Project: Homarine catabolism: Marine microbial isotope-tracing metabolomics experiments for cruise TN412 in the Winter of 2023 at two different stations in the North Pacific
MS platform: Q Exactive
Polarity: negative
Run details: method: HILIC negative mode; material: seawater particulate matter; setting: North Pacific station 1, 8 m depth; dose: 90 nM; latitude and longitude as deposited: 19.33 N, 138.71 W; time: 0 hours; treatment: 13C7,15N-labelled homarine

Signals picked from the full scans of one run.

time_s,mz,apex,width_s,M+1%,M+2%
104,148.025,4.2e4,75,-,-
104,157.086,3.7e4,6,-,-
105,274.049,5.0e4,8,-,-
105,196.170,4.4e4,14,-,-
106,271.086,5.7e4,6,-,-
106,119.049,3.6e4,10,-,-
106,153.091,3.5e4,8,-,-
107,129.055,4.4e4,10,-,-
108,173.023,4.8e4,6,-,-
108,222.970,2.4e4,10,-,-
109,211.278,3.9e4,17,-,-
109,96.976,3.8e4,7,-,-
109,61.010,3.5e4,10,-,-
109,117.018,3.1e4,7,-,-
110,160.084,5.2e4,6,-,-
110,123.764,2.5e4,6,-,-
111,61.027,6.5e4,22,-,-
111,159.102,4.6e4,6,-,-
111,100.003,3.4e4,17,-,-
111,179.034,8.4e4,8,-,-
111,170.996,4.0e4,24,-,-
111,103.003,4.0e4,9,-,-
112,216.965,7.5e4,7,-,-
112,505.194,4.1e4,15,-,-
112,187.133,3.9e4,5,-,-
112,165.092,3.1e4,6,-,-
112,435.188,3.0e4,12,-,-
112,101.023,2.4e4,11,-,-
113,111.019,4.0e4,46,-,-
113,94.992,3.1e4,9,-,-
114,109.040,2.1e5,6,-,-
114,165.019,7.6e4,9,-,-
114,105.045,4.8e4,11,-,-
115,197.081,7.8e4,6,-,-
115,159.007,5.8e4,9,-,-
115,185.118,3.6e4,7,-,-
116,63.991,4.9e4,42,-,-
117,209.883,5.7e4,6,-,-
117,302.785,5.3e4,6,-,-
117,207.883,5.1e4,8,-,-
117,143.070,3.9e4,10,-,-
118,390.848,2.4e5,7,-,-
118,176.843,2.1e5,9,-,-
118,383.882,2.0e5,6,-,-
118,381.882,1.9e5,6,-,-
118,604.852,1.5e5,8,-,-
118,606.851,1.5e5,6,-,-
118,180.840,1.3e5,8,-,-
118,394.844,8.0e4,7,-,-
118,178.839,7.6e4,6,-,-
118,313.750,6.9e4,6,-,-
118,322.715,6.4e4,6,-,-
118,311.751,6.3e4,6,-,-
118,169.877,5.3e4,7,-,-
118,135.044,5.0e4,19,-,-
118,320.717,3.8e4,6,-,-
118,313.910,3.7e4,24,-,-
118,440.861,3.5e4,16,-,-
118,436.796,3.1e4,6,-,-
118,361.118,2.5e4,5,-,-
119,167.877,7.6e4,7,-,-
120,129.091,1.7e5,8,-,-
120,90.970,3.0e4,26,-,-
120,226.979,2.8e4,17,-,-
121,178.843,1.5e5,10,-,-
122,207.012,1.4e5,6,-,-
122,379.882,3.6e4,7,-,-
122,120.056,3.5e4,8,-,-
122,145.086,9.8e4,6,-,-
122,329.125,7.3e4,14,-,-
123,112.985,6.9e4,9,-,-
123,473.283,5.4e4,67,-,-
123,123.766,2.8e4,13,-,-
123,105.045,2.7e4,6,-,-
125,173.118,3.7e4,5,-,-
126,171.102,7.5e4,21,-,-
127,283.630,3.9e4,28,-,-
128,193.108,1.4e5,6,-,-
128,227.092,1.2e5,7,-,-
128,105.055,1.1e5,6,-,-
128,179.034,5.2e4,8,-,-
128,273.918,3.6e4,17,-,-
129,224.985,1.5e5,6,-,-
129,311.169,4.6e4,26,-,-
129,80.916,3.2e4,4,-,-
130,141.001,9.7e4,55,-,-
131,137.940,1.1e5,61,-,-
131,61.004,8.4e4,14,-,-
131,207.945,3.1e4,11,-,-
132,283.119,1.4e5,10,-,-
132,300.182,1.1e5,8,-,-
132,199.007,5.7e4,5,-,-
132,255.087,3.7e4,5,-,-
133,137.024,1.2e5,5,-,-
133,138.019,9.0e4,10,-,-
133,151.039,6.4e4,8,-,-
133,228.161,6.2e4,4,-,-
133,100.003,3.6e4,8,-,-
133,180.033,3.1e4,6,-,-
133,169.087,2.7e4,7,-,-
